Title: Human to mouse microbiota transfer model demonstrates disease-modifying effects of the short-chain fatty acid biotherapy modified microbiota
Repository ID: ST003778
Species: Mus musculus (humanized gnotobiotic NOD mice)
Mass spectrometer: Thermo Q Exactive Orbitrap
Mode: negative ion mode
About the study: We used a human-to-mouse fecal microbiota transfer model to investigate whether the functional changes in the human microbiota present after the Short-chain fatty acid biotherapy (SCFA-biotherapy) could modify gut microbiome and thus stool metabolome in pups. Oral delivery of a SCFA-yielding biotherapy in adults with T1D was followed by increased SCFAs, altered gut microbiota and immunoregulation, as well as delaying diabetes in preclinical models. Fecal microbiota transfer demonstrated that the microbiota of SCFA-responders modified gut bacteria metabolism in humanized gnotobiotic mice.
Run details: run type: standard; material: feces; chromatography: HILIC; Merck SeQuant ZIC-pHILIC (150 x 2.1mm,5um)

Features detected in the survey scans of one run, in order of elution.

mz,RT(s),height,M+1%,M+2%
253.134,287,1.1e5,-,-
141.056,287,3.6e4,-,-
281.161,288,1.4e5,-,-
268.924,288,1.1e5,-,-
250.036,288,7.3e4,-,-
101.981,288,6.8e4,-,-
328.879,288,6.2e4,-,-
529.265,288,5.8e4,-,-
211.098,288,5.6e4,-,-
431.197,288,4.7e4,-,-
227.082,288,4.7e4,-,-
209.028,289,9.9e4,-,-
161.045,289,6.0e4,-,-
411.079,289,5.3e4,-,-
180.926,289,8.9e4,-,-
297.123,289,5.8e4,-,-
378.885,289,5.4e4,-,-
100.989,289,5.0e4,-,-
97.041,289,4.8e4,-,-
279.233,289,4.6e4,-,-
246.898,289,4.5e4,-,-
205.000,290,2.3e5,-,-
171.022,290,2.1e5,-,-
173.053,290,1.8e5,-,-
473.310,290,9.1e4,-,-
226.109,290,5.2e4,-,-
173.064,290,5.2e4,-,-
451.295,290,3.6e4,-,-
117.056,291,2.0e5,-,-
310.877,291,1.7e5,-,-
313.910,291,3.0e4,-,-
531.253,292,1.7e5,-,-
244.905,292,1.6e5,-,-
203.056,292,8.9e4,-,-
312.011,292,7.4e4,-,-
679.502,292,6.7e4,-,-
142.051,292,4.6e4,-,-
699.479,292,4.4e4,-,-
522.806,292,4.4e4,-,-
286.891,292,4.2e4,-,-
350.870,293,1.1e5,-,-
506.831,293,7.2e4,-,-
377.983,293,6.4e4,-,-
186.114,293,6.3e4,-,-
273.917,293,4.5e4,-,-
548.283,293,3.9e4,-,-
102.990,293,3.3e4,-,-
239.238,293,3.2e4,-,-
440.860,294,1.1e5,-,-
272.922,294,1.1e5,-,-
119.017,294,8.3e4,-,-
207.945,294,7.3e4,-,-
371.035,294,5.6e4,-,-
350.073,294,5.6e4,-,-
220.936,294,5.0e4,-,-
101.989,294,4.2e4,-,-
125.097,294,4.2e4,-,-
145.978,294,3.8e4,-,-
315.181,295,9.2e4,-,-
371.059,295,8.4e4,-,-
166.984,295,5.8e4,-,-
225.038,295,4.7e4,-,-
130.931,295,3.5e4,-,-
161.001,295,3.4e4,-,-
119.050,295,3.2e4,-,-
100.040,295,3.0e4,-,-
163.076,296,1.3e5,-,-
416.841,296,9.8e4,-,-
182.024,296,6.9e4,-,-
85.999,296,5.3e4,-,-
160.088,296,5.1e4,-,-
629.262,296,4.6e4,-,-
484.850,296,4.5e4,-,-
239.129,296,3.1e4,-,-
109.041,297,1.9e5,-,-
163.062,297,1.6e5,-,-
121.052,297,1.5e5,-,-
145.052,297,1.5e5,-,-
508.265,297,1.4e5,33,-
136.052,297,1.4e5,-,-
108.045,297,1.4e5,-,-
313.119,297,1.4e5,-,-
132.057,297,1.4e5,-,-
107.036,297,1.3e5,-,-
147.067,297,1.1e5,-,-
137.035,297,1.1e5,-,-
95.980,297,1.0e5,-,-
120.057,297,8.8e4,-,-
131.036,297,8.2e4,-,-
124.052,297,8.0e4,-,-
123.056,297,6.6e4,-,-
182.931,297,6.5e4,-,-
118.041,297,6.3e4,-,-
142.917,297,6.0e4,-,-
152.035,297,4.9e4,-,-
111.020,297,4.6e4,-,-
121.041,297,4.0e4,-,-
161.045,297,3.8e4,-,-
676.229,297,3.7e4,-,-
312.914,298,2.0e5,-,-
